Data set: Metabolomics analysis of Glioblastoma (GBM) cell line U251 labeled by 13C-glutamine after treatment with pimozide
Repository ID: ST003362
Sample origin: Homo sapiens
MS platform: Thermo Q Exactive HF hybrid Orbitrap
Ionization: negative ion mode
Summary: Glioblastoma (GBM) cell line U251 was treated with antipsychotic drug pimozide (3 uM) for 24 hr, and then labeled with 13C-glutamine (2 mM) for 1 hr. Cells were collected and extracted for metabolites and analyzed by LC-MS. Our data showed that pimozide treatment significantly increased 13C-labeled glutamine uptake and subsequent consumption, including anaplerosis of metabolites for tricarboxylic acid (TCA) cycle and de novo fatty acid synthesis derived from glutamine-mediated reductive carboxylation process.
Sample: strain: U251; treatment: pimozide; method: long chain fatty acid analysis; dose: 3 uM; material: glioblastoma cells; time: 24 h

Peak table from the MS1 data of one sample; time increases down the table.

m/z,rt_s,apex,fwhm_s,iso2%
285.244,675,1.7e5,2,-
398.292,675,1.1e5,2,-
470.349,675,5.6e5,3,-
281.248,675,4.9e5,4,-
484.366,675,3.6e5,3,-
404.150,675,3.3e5,3,-
365.119,676,1.2e5,3,-
499.359,676,2.5e5,3,-
596.294,676,1.6e5,4,-
586.307,676,1.4e5,1,-
282.252,676,1.1e5,2,-
301.011,676,9.0e4,1,-
321.220,676,1.4e5,2,-
405.155,676,1.1e5,2,-
622.372,676,2.0e5,3,-
595.291,676,3.6e5,9,-
689.714,676,1.1e5,3,-
389.177,677,6.7e5,3,-
293.212,677,9.5e4,3,-
391.002,677,8.9e4,3,-
613.298,677,1.4e5,3,-
485.216,677,1.4e5,2,-
555.292,677,1.8e5,2,-
295.228,677,1.8e5,5,-
317.006,677,1.2e5,3,-
212.660,677,1.2e5,1,-
675.477,677,1.1e5,2,-
262.096,677,1.0e5,2,-
665.294,677,2.4e5,11,-
255.589,677,8.7e4,3,-
554.289,678,6.2e5,3,-
390.179,678,1.9e5,3,-
395.291,678,2.0e5,3,-
519.322,678,9.6e4,2,-
519.274,678,9.3e4,3,-
679.311,678,3.8e5,11,-
530.318,678,2.7e5,3,-
450.298,678,1.9e5,3,-
526.296,678,9.5e4,2,-
520.269,678,1.0e5,1,-
666.300,679,9.4e4,5,-
607.199,679,1.5e5,3,-
460.551,679,9.8e4,5,-
680.310,679,1.3e5,2,-
477.262,679,6.1e5,15,-
400.307,679,3.6e5,3,-
437.290,679,1.7e5,3,-
645.509,679,1.1e5,1,-
578.187,679,9.7e4,3,-
317.212,679,8.7e4,2,-
319.228,680,1.9e5,4,-
212.657,680,1.2e5,2,-
431.294,680,1.2e5,1,-
720.521,680,9.8e4,1,-
386.292,680,5.6e5,3,-
443.316,680,2.5e5,3,-
480.272,680,1.1e5,2,-
656.361,680,1.0e5,1,-
401.312,680,9.0e4,2,-
505.354,680,3.1e5,4,-
328.099,680,1.8e5,4,-
491.337,680,1.5e5,3,-
301.693,680,1.4e5,3,-
281.174,680,1.4e5,2,-
216.854,680,1.4e5,7,-
642.341,680,1.2e5,3,-
435.251,680,2.2e5,12,-
267.158,680,1.1e5,2,-
399.349,680,1.4e5,2,-
511.287,680,8.8e4,7,-
475.267,680,1.3e5,9,-
639.400,680,1.1e5,1,-
687.409,681,1.2e5,1,-
299.096,681,9.9e4,1,-
525.293,681,5.6e5,14,-
322.124,681,3.0e5,3,-
211.171,681,1.1e5,2,-
632.385,681,1.0e5,2,-
436.253,681,1.0e5,3,-
278.184,681,1.1e5,8,-
323.188,681,1.0e5,2,-
610.309,681,8.8e4,5,-
617.365,681,4.6e5,3,-
457.332,682,1.2e5,2,-
528.271,682,2.7e5,4,-
577.190,682,2.2e5,7,-
493.257,682,1.7e5,20,-
648.391,682,1.4e5,2,-
538.278,682,1.3e5,8,-
504.309,682,9.9e4,3,-
638.227,682,1.3e5,9,-
557.290,682,1.1e5,4,-
399.275,682,1.8e5,3,-
385.259,682,9.1e4,2,-
313.239,682,6.2e5,3,-
474.263,682,4.4e5,15,-
410.236,682,2.6e5,4,-
609.306,682,2.5e5,7,-
510.284,683,2.2e5,19,-
401.255,683,1.1e5,3,-
